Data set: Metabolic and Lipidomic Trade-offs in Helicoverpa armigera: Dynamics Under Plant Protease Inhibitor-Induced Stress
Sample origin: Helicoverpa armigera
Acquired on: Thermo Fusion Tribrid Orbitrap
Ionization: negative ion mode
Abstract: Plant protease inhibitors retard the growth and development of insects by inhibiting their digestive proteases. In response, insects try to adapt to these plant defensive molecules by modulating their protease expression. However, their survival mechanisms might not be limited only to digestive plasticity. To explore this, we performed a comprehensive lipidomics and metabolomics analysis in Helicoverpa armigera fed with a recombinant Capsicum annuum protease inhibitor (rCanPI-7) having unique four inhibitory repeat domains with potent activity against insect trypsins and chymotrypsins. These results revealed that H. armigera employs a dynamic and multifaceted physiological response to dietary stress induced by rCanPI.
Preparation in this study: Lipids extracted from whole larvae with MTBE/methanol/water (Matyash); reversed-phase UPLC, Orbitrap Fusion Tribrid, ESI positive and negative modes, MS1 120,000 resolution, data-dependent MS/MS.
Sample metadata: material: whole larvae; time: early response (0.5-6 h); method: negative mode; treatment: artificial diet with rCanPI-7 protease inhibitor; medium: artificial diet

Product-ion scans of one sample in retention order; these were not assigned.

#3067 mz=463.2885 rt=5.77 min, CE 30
# INTENSE [above 50% of base peak]
463.288
# MODERATE [15-50%]
96.960, 174.956
# FAINT [below 15%]
139.915, 146.938, 190.928, 382.849

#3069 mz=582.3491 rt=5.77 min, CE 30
# INTENSE [above 50% of base peak]
454.340
# MODERATE [15-50%]
155.003, 297.279, 410.349, 435.325, 436.330, 514.363
# FAINT [below 15%]
104.085, 126.066, 184.005, 323.844, 324.322, 340.341, 377.080

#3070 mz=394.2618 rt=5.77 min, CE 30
# INTENSE [above 50% of base peak]
130.087, 131.090
# MODERATE [15-50%]
145.941, 189.932, 229.748, 316.280, 320.067, 373.342, 389.046

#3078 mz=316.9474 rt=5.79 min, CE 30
# INTENSE [above 50% of base peak]
112.985
# FAINT [below 15%]
173.493

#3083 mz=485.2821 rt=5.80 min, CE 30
# INTENSE [above 50% of base peak]
485.283
# FAINT [below 15%]
112.985, 156.895, 180.953, 269.248, 368.082, 370.001, 392.870, 416.893, 431.958

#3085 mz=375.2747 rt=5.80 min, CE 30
# INTENSE [above 50% of base peak]
102.957
# MODERATE [15-50%]
112.985
# FAINT [below 15%]
130.012, 164.956, 233.050, 291.090

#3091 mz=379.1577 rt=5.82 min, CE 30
# INTENSE [above 50% of base peak]
116.928, 174.956
# MODERATE [15-50%]
84.938, 99.926, 100.933, 146.961, 379.158
# FAINT [below 15%]
86.954, 315.142, 317.157, 335.168, 341.121, 343.136, 361.148

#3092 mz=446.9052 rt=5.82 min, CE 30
# INTENSE [above 50% of base peak]
174.956
# FAINT [below 15%]
86.088, 118.048, 125.908, 133.868, 146.961, 158.978, 228.893, 235.865, 242.944, 310.872, 379.159

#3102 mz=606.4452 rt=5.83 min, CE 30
# INTENSE [above 50% of base peak]
606.445
# MODERATE [15-50%]
293.213, 294.216, 588.437
# FAINT [below 15%]
145.930, 146.143, 203.997, 212.138, 311.223, 312.226, 408.135, 470.163, 499.597, 506.358

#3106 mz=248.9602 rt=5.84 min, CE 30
# INTENSE [above 50% of base peak]
112.985
# FAINT [below 15%]
84.990, 149.067, 161.878, 180.912, 180.922, 184.948, 192.929

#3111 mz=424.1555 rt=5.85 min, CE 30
# INTENSE [above 50% of base peak]
99.926, 100.933
# MODERATE [15-50%]
116.928, 144.923, 379.158
# FAINT [below 15%]
84.939, 317.158, 327.399, 335.169, 343.137, 356.722, 361.148, 379.186, 393.257

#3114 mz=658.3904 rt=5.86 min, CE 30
# INTENSE [above 50% of base peak]
379.158
# FAINT [below 15%]
82.874, 99.925, 100.933, 112.985, 116.928, 317.158, 335.168, 343.137, 361.147, 379.129, 379.186, 380.105, 449.853

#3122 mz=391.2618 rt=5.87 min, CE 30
# INTENSE [above 50% of base peak]
186.929, 186.938
# MODERATE [15-50%]
254.914, 254.926
# FAINT [below 15%]
82.032, 108.118, 314.932, 373.783

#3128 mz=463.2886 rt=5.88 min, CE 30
# INTENSE [above 50% of base peak]
463.288
# MODERATE [15-50%]
96.960, 174.956
# FAINT [below 15%]
78.958, 112.985, 146.938, 156.142, 178.864, 180.893, 190.928, 226.282, 231.049, 410.929

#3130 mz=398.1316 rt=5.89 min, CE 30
# INTENSE [above 50% of base peak]
118.899, 362.155
# MODERATE [15-50%]
99.925, 103.912, 119.907, 135.902, 398.132
# FAINT [below 15%]
78.064, 156.928, 280.236

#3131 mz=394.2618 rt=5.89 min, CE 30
# INTENSE [above 50% of base peak]
130.087
# MODERATE [15-50%]
76.924, 99.937, 112.060, 131.090, 145.941, 150.898, 189.931, 202.187, 290.747, 348.673

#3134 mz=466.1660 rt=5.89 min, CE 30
# INTENSE [above 50% of base peak]
377.178, 410.175
# MODERATE [15-50%]
85.073, 108.923, 137.124, 157.930, 166.125, 175.942, 196.038, 197.041, 318.847, 421.170, 441.091

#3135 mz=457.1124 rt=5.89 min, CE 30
# INTENSE [above 50% of base peak]
425.123
# MODERATE [15-50%]
162.893
# FAINT [below 15%]
80.944, 82.956, 93.041, 136.822, 174.955, 192.207, 282.295

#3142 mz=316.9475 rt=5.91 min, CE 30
# INTENSE [above 50% of base peak]
112.985
# FAINT [below 15%]
173.484

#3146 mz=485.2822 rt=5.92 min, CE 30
# INTENSE [above 50% of base peak]
485.283
# FAINT [below 15%]
230.979, 241.000, 248.989, 250.064, 265.974, 269.248, 285.866, 288.999, 307.010, 309.006, 327.016, 367.028, 387.035

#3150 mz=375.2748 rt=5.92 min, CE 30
# INTENSE [above 50% of base peak]
102.957
# MODERATE [15-50%]
112.985
# FAINT [below 15%]
76.976, 170.943, 194.794

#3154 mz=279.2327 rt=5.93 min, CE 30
# INTENSE [above 50% of base peak]
279.233
# FAINT [below 15%]
261.222

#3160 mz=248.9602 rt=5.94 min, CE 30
# INTENSE [above 50% of base peak]
112.985
# FAINT [below 15%]
96.809, 116.724, 154.396, 160.403, 173.483, 173.493, 205.159, 218.414

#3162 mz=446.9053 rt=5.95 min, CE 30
# INTENSE [above 50% of base peak]
174.956
# FAINT [below 15%]
146.961, 169.119, 242.944, 245.850, 379.159

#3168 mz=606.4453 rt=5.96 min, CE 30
# INTENSE [above 50% of base peak]
606.446
# MODERATE [15-50%]
148.834, 293.212, 294.215, 312.225
# FAINT [below 15%]
145.930, 148.816, 148.822, 148.827, 148.840, 148.846, 148.851, 171.103, 311.223

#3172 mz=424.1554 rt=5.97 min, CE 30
# INTENSE [above 50% of base peak]
99.926, 100.933
# MODERATE [15-50%]
116.928, 379.158
# FAINT [below 15%]
84.938, 85.924, 123.924, 127.891, 144.923, 232.170, 317.158, 335.168, 343.137, 361.147

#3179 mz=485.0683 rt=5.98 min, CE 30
# INTENSE [above 50% of base peak]
112.985, 230.978, 240.998, 248.988, 289.000, 307.009, 309.007, 327.017, 387.034
# MODERATE [15-50%]
126.863, 243.739, 367.028, 448.765

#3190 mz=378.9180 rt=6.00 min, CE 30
# INTENSE [above 50% of base peak]
174.956
# MODERATE [15-50%]
116.928
# FAINT [below 15%]
84.938, 99.926, 100.933, 146.961, 158.978, 317.158, 335.168, 343.137, 361.149

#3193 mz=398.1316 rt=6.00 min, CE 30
# INTENSE [above 50% of base peak]
118.899, 362.155
# MODERATE [15-50%]
99.925, 103.912, 119.907, 135.902, 398.132
# FAINT [below 15%]
129.866, 154.973, 260.084, 298.109, 321.034, 339.723, 346.026

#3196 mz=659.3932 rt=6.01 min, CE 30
# INTENSE [above 50% of base peak]
379.158, 380.159
# MODERATE [15-50%]
99.925, 116.928, 362.149
# FAINT [below 15%]
100.933, 112.985, 117.928, 296.169, 311.219, 344.139, 361.148, 379.184, 403.822

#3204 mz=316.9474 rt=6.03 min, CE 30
# INTENSE [above 50% of base peak]
112.985
# FAINT [below 15%]
173.484, 173.493

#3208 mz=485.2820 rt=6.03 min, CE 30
# INTENSE [above 50% of base peak]
485.283
# FAINT [below 15%]
88.911, 112.985, 156.895, 159.050, 248.988, 269.248, 307.010, 326.194, 345.979, 366.427, 367.027, 387.034, 430.652

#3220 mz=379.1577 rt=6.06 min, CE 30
# INTENSE [above 50% of base peak]
116.928, 174.956
# MODERATE [15-50%]
84.938, 99.926, 100.933, 379.158
# FAINT [below 15%]
146.961, 293.211, 311.168, 317.157, 322.087, 335.168, 343.137, 361.148

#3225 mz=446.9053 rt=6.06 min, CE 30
# INTENSE [above 50% of base peak]
174.956
# FAINT [below 15%]
146.961, 169.116, 209.980, 242.943, 280.306, 378.711, 405.818

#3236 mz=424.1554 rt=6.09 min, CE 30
# INTENSE [above 50% of base peak]
99.926, 100.933
# MODERATE [15-50%]
116.928, 379.157
# FAINT [below 15%]
84.938, 125.071, 144.923, 147.179, 204.167, 317.157, 335.168, 343.137, 361.148, 405.216

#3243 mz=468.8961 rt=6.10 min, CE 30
# INTENSE [above 50% of base peak]
112.985
# FAINT [below 15%]
89.049, 180.973, 197.996, 213.235, 250.808, 334.816, 391.168, 398.317, 433.103

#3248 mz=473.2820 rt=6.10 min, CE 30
# INTENSE [above 50% of base peak]
473.282
# MODERATE [15-50%]
148.829
# FAINT [below 15%]
109.970, 222.134, 280.334, 394.280

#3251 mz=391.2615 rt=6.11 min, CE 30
# INTENSE [above 50% of base peak]
186.929, 186.939
# MODERATE [15-50%]
102.956, 254.915, 254.928
# FAINT [below 15%]
91.118, 112.985, 158.011, 279.031

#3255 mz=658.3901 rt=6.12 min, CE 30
# INTENSE [above 50% of base peak]
379.158
# MODERATE [15-50%]
116.928
# FAINT [below 15%]
99.925, 100.933, 112.985, 161.814, 212.115, 245.726, 270.734, 317.158, 335.167, 343.136, 361.148

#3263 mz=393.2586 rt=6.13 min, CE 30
# INTENSE [above 50% of base peak]
130.087
# MODERATE [15-50%]
131.091, 246.301, 311.669, 325.185

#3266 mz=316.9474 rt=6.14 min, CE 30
# INTENSE [above 50% of base peak]
112.985

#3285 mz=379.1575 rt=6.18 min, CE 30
# INTENSE [above 50% of base peak]
116.928, 174.956
# MODERATE [15-50%]
99.926, 100.933, 146.961, 379.158
# FAINT [below 15%]
84.938, 92.029, 107.065, 317.158, 335.169, 343.136, 359.875, 361.147

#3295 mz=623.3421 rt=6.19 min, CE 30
# INTENSE [above 50% of base peak]
151.040, 350.842, 357.088, 623.350
# MODERATE [15-50%]
78.959, 88.966, 90.093, 265.150, 276.304, 346.117, 358.158, 408.184, 408.493

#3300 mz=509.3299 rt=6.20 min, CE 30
# INTENSE [above 50% of base peak]
509.330
# FAINT [below 15%]
76.008, 80.086, 96.960, 96.969, 104.031, 134.865, 172.994, 174.955, 215.893, 264.775, 279.816, 304.914

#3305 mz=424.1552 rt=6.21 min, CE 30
# INTENSE [above 50% of base peak]
99.926, 100.933
# MODERATE [15-50%]
116.928, 144.923, 379.157
# FAINT [below 15%]
84.938, 89.019, 92.992, 134.021, 335.168, 343.137, 345.306

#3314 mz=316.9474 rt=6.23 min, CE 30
# INTENSE [above 50% of base peak]
112.985

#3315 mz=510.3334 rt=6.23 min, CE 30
# INTENSE [above 50% of base peak]
510.333
# FAINT [below 15%]
96.960, 180.108, 212.784, 220.127

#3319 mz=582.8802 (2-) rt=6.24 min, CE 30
# INTENSE [above 50% of base peak]
174.956, 242.943
# MODERATE [15-50%]
310.931
# FAINT [below 15%]
144.640, 148.781, 173.483, 173.492, 209.599, 297.280, 408.861, 412.307, 522.355, 696.879, 870.530

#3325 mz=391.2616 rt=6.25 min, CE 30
# INTENSE [above 50% of base peak]
102.956, 186.929, 186.939, 254.927
# MODERATE [15-50%]
84.980, 102.095, 125.857, 165.034, 297.278, 378.074

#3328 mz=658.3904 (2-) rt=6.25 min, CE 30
# INTENSE [above 50% of base peak]
379.157
# MODERATE [15-50%]
148.830, 148.837, 148.843, 173.492
# FAINT [below 15%]
148.812, 148.818, 148.824, 148.849, 148.861, 248.959, 361.147, 782.993, 1032.065

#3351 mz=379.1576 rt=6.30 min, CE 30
# INTENSE [above 50% of base peak]
174.956
# MODERATE [15-50%]
116.928, 146.961
# FAINT [below 15%]
84.938, 86.954, 99.925, 100.933, 187.840, 263.120, 310.128, 317.158, 335.168, 361.148, 379.157

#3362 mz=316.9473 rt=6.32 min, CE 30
# INTENSE [above 50% of base peak]
112.985

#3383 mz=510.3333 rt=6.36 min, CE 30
# INTENSE [above 50% of base peak]
510.333
# FAINT [below 15%]
89.869, 96.960, 185.222, 305.129, 407.934

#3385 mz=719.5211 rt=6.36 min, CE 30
# INTENSE [above 50% of base peak]
719.519
# MODERATE [15-50%]
127.051, 145.061, 174.956, 242.943, 407.492
# FAINT [below 15%]
79.946, 138.994, 262.825, 362.290, 392.442, 439.277

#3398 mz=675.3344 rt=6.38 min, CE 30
# INTENSE [above 50% of base peak]
100.933, 158.975
# FAINT [below 15%]
112.985, 120.992, 180.077, 241.998, 464.809, 603.862

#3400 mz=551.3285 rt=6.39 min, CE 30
# INTENSE [above 50% of base peak]
277.122
# MODERATE [15-50%]
112.985
# FAINT [below 15%]
146.082, 217.119, 484.217, 533.811

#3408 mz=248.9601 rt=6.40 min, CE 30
# INTENSE [above 50% of base peak]
112.985
# FAINT [below 15%]
79.774, 82.949, 84.671, 98.631, 109.431, 113.535, 173.488

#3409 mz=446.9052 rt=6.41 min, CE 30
# INTENSE [above 50% of base peak]
174.956
# FAINT [below 15%]
84.882, 104.953, 146.961, 223.898, 235.962, 242.943, 329.809, 424.200

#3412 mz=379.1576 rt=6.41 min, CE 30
# INTENSE [above 50% of base peak]
174.956
# MODERATE [15-50%]
116.928, 146.961
# FAINT [below 15%]
84.938, 89.889, 98.075, 99.925, 100.933, 165.179, 311.168, 317.158, 335.169, 361.146, 379.158

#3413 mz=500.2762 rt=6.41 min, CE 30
# INTENSE [above 50% of base peak]
500.276
# MODERATE [15-50%]
283.264, 284.267
# FAINT [below 15%]
79.957, 80.965, 116.906, 159.979, 216.005, 219.845, 265.310, 360.408, 408.935, 420.318, 466.469

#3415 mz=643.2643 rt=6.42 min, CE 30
# INTENSE [above 50% of base peak]
126.905
# FAINT [below 15%]
110.140, 115.066, 252.883, 270.297, 333.302, 349.664, 421.779, 553.786

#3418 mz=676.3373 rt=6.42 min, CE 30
# INTENSE [above 50% of base peak]
100.933, 158.975
# MODERATE [15-50%]
101.933
# FAINT [below 15%]
113.068, 136.901, 159.975, 330.270, 616.856

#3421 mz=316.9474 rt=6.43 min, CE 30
# INTENSE [above 50% of base peak]
112.985

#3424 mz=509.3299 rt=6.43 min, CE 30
# INTENSE [above 50% of base peak]
509.330
# FAINT [below 15%]
96.960, 154.145, 174.955, 208.202, 304.913, 343.225, 437.503

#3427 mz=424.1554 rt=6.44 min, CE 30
# INTENSE [above 50% of base peak]
99.926, 100.933
# MODERATE [15-50%]
116.928, 379.157
# FAINT [below 15%]
83.885, 84.990, 142.042, 144.923, 253.746, 317.158, 335.169, 361.149

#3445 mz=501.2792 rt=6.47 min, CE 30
# INTENSE [above 50% of base peak]
501.274
# MODERATE [15-50%]
283.264, 284.268, 285.270
# FAINT [below 15%]
86.947, 92.927, 102.956, 115.841, 160.915, 170.944, 228.902, 270.300, 334.187, 410.060

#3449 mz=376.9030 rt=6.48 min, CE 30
# INTENSE [above 50% of base peak]
104.954
# MODERATE [15-50%]
112.985
# FAINT [below 15%]
78.010, 82.964, 169.882, 344.667

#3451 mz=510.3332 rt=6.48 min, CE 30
# INTENSE [above 50% of base peak]
510.333
# MODERATE [15-50%]
148.835
# FAINT [below 15%]
75.992, 95.860, 148.817, 148.822, 148.828, 148.839, 148.841, 148.846, 148.852, 185.884, 457.741, 494.161

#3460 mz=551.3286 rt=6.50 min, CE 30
# INTENSE [above 50% of base peak]
277.122
# FAINT [below 15%]
81.111, 136.034, 146.082, 456.254, 463.803, 523.661

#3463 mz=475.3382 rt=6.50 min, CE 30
# INTENSE [above 50% of base peak]
101.941, 215.785, 300.788, 374.006, 404.206

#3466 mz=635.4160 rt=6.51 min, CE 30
# INTENSE [above 50% of base peak]
100.073, 201.989, 315.388, 394.896, 461.229, 499.273

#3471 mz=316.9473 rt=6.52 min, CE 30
# INTENSE [above 50% of base peak]
112.985
# FAINT [below 15%]
173.489

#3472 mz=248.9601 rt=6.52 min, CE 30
# INTENSE [above 50% of base peak]
112.985
# FAINT [below 15%]
76.739, 77.630, 79.786, 100.413, 117.496, 165.129, 173.484, 173.492

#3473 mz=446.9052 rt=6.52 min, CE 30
# INTENSE [above 50% of base peak]
174.956
# FAINT [below 15%]
78.109, 140.091, 146.961, 242.943, 246.847

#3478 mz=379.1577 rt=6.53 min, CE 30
# INTENSE [above 50% of base peak]
174.956
# MODERATE [15-50%]
116.928, 146.961
# FAINT [below 15%]
84.938, 99.925, 100.933, 118.838, 136.037, 248.941, 335.168, 347.280, 379.158

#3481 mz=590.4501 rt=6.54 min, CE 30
# INTENSE [above 50% of base peak]
590.450
# MODERATE [15-50%]
112.985, 148.830, 148.837, 148.843
# FAINT [below 15%]
77.009, 105.947, 148.819, 148.825, 148.849, 398.444, 538.141, 572.437, 578.663

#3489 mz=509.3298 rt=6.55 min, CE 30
# INTENSE [above 50% of base peak]
509.330
# FAINT [below 15%]
77.079, 96.960, 174.956, 238.155, 304.914, 467.916

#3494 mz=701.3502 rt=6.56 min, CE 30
# INTENSE [above 50% of base peak]
100.933, 158.975
# FAINT [below 15%]
112.986, 115.920, 120.999, 162.212, 183.934, 219.253, 280.702, 365.067, 407.678, 425.923, 498.544, 522.661

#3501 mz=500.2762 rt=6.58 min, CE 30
# INTENSE [above 50% of base peak]
500.276
# MODERATE [15-50%]
283.264, 284.267
# FAINT [below 15%]
79.957, 80.965, 159.979, 173.071, 244.246, 310.296, 362.727, 380.145, 405.966, 408.832, 420.320

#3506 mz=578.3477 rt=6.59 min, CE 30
# INTENSE [above 50% of base peak]
277.122, 278.126
# FAINT [below 15%]
109.925, 141.109, 146.082, 167.098, 175.166, 217.119, 333.885, 445.426

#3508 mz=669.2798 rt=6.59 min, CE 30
# INTENSE [above 50% of base peak]
126.905
# FAINT [below 15%]
75.986, 89.938, 94.912, 140.904, 192.929, 323.813

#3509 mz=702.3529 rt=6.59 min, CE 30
# INTENSE [above 50% of base peak]
100.933
# MODERATE [15-50%]
101.934, 158.975, 159.975
# FAINT [below 15%]
91.940, 146.857, 202.878, 280.989, 283.728, 307.764, 434.100, 446.207, 465.388

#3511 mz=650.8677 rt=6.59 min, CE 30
# INTENSE [above 50% of base peak]
174.956, 242.943
# MODERATE [15-50%]
310.930
# FAINT [below 15%]
409.362, 489.864, 536.095, 541.648, 552.411

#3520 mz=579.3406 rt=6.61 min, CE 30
# INTENSE [above 50% of base peak]
102.957, 238.932, 277.123
# MODERATE [15-50%]
112.985, 170.944
# FAINT [below 15%]
76.027, 117.838, 130.032, 137.168, 146.082, 180.973, 217.120, 279.116, 515.291

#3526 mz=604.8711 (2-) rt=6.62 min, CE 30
# INTENSE [above 50% of base peak]
112.985, 248.960
# MODERATE [15-50%]
173.484, 180.972
# FAINT [below 15%]
87.685, 105.061, 105.355, 116.354, 231.983, 279.048, 336.401, 410.017

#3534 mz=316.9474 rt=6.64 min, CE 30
# INTENSE [above 50% of base peak]
112.985

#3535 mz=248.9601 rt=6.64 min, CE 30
# INTENSE [above 50% of base peak]
112.985
# FAINT [below 15%]
86.334, 87.568, 88.698, 120.088, 163.479, 173.487

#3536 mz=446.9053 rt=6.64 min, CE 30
# INTENSE [above 50% of base peak]
174.956
# FAINT [below 15%]
82.026, 129.982, 146.961, 186.911, 216.003, 242.943, 261.719

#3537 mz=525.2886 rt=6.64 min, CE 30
# INTENSE [above 50% of base peak]
309.280, 525.289
# FAINT [below 15%]
75.329, 105.776, 132.601, 137.185, 140.594, 173.482, 173.490, 267.693, 343.486

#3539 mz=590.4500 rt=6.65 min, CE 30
# INTENSE [above 50% of base peak]
590.451
# MODERATE [15-50%]
112.985, 572.441
# FAINT [below 15%]
80.042, 279.119, 280.121

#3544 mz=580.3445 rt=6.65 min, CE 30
# INTENSE [above 50% of base peak]
277.123, 278.126, 347.881
# MODERATE [15-50%]
99.983, 111.939, 112.985, 287.787, 295.083, 297.905
